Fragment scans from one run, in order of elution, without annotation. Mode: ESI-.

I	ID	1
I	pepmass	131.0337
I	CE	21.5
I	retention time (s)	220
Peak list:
53.0166 5
66.9259 6
84.0186 5
85.0643 7
87.0435 26
99.9243 90
108.9341 5
113.9247 100
131.0337 9
$$$$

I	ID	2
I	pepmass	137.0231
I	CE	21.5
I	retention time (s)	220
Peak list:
70.9293 65
70.9334 42
93.0331 100
93.0445 38
100.0171 24
137.0231 100
$$$$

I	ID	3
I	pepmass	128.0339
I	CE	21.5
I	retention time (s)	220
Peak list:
71.0178 56
71.0220 92
76.9101 22
91.9734 28
128.0338 100
$$$$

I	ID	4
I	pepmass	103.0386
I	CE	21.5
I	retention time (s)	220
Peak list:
57.0330 21
71.0677 7
71.0742 26
71.0781 17
99.9242 10
100.9244 100
103.0383 18
$$$$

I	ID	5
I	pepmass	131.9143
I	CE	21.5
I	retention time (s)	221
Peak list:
99.9242 25
100.9320 6
115.9193 100
$$$$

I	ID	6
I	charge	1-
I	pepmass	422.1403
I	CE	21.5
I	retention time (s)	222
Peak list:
99.9245 86
100.9318 12
115.9193 45
135.9244 13
144.9227 60
373.7271 13
377.1431 100
$$$$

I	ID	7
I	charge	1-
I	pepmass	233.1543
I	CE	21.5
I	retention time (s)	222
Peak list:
122.8950 2
178.1709 2
233.1541 100
$$$$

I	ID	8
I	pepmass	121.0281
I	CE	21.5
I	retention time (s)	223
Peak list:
71.0765 14
71.0805 9
121.0280 100
$$$$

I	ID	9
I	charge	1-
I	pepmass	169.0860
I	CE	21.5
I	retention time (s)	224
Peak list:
125.0594 9
125.0958 100
134.8932 8
138.0667 7
169.0859 33
$$$$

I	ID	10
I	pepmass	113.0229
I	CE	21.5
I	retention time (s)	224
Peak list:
68.9942 100
$$$$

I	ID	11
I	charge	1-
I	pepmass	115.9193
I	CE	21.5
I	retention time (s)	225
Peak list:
99.9242 10
115.9193 100
$$$$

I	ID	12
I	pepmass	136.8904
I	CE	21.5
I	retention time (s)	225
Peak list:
70.0549 23
78.0900 3
93.0330 10
93.0440 3
136.8904 100
$$$$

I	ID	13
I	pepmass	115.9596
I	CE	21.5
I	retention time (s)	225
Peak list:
99.9243 100
$$$$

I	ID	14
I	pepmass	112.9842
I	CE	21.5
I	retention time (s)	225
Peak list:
68.9942 100
112.9841 10
$$$$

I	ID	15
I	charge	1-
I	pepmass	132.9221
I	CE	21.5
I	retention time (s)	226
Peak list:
100.9321 6
115.9193 100
116.9195 4
132.9220 18
$$$$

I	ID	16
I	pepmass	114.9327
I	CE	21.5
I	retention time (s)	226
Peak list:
68.9942 7
97.9297 13
99.9243 84
114.9326 100
$$$$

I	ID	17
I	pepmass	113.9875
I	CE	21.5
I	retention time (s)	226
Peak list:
67.0509 7
68.9942 100
69.9976 97
97.9298 84
113.9873 14
$$$$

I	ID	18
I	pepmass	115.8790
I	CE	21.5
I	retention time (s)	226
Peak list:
70.5151 16
99.9243 100
115.8794 8
$$$$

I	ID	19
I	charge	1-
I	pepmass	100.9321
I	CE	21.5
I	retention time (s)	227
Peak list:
99.9243 46
100.8971 1
100.9031 1
100.9245 65
100.9321 100
100.9634 1
101.0231 1
$$$$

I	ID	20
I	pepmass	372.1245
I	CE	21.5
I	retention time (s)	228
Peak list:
71.0712 13
71.0766 53
71.0804 28
99.9244 58
100.9320 19
115.9192 37
144.9222 48
200.8581 40
212.9100 39
213.9193 16
286.8643 13
327.1264 100
350.0800 16
$$$$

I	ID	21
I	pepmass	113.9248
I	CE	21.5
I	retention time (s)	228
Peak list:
68.9942 18
69.9975 18
76.0416 1
88.0693 1
89.9399 1
97.9297 11
111.1301 1
113.9248 100
$$$$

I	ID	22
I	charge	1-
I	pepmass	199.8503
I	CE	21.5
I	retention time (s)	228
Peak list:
71.0704 2
99.9241 4
183.8552 1
199.8502 100
$$$$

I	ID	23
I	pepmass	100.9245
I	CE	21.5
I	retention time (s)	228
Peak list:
68.9848 1
69.9046 9
100.9245 100
$$$$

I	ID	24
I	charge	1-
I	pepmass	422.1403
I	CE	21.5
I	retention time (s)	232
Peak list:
71.0487 45
99.9242 76
100.9318 28
115.9193 52
119.1270 11
144.9221 51
335.0284 12
377.1424 100
$$$$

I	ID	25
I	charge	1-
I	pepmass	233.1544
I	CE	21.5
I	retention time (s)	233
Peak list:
71.0760 8
71.0802 5
72.9657 2
90.8805 2
92.9423 2
233.1543 100
$$$$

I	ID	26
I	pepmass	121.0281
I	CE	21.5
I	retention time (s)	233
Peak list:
50.9588 3
100.9249 3
114.9978 3
121.0281 100
$$$$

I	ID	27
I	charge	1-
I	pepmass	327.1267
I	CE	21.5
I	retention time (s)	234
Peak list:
72.1025 3
75.0072 3
116.9270 9
168.8920 3
222.2230 3
327.1272 100
$$$$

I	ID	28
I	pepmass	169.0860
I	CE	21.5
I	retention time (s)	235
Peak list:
50.9142 9
68.9701 8
70.8968 30
70.9010 15
103.1398 7
125.0960 100
134.8934 13
169.0864 39
$$$$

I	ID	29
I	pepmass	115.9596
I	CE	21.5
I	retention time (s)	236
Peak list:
99.9243 100
$$$$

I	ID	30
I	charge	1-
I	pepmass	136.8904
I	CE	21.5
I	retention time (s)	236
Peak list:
93.0330 8
93.0441 6
97.0446 3
136.8905 100
$$$$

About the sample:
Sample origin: Solanum lycopersicum
MS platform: Thermo Q Exactive Plus Orbitrap
This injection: treatment: control (no waterlogging); material: roots; extract: isopropanol/chloroform/methanol lipid extraction; method: C30 reversed phase, negative mode; strain: Moneymaker; chromatography: Reversed phase; Thermo Accucore C30 (150 x 2.1mm,2.6um)
Data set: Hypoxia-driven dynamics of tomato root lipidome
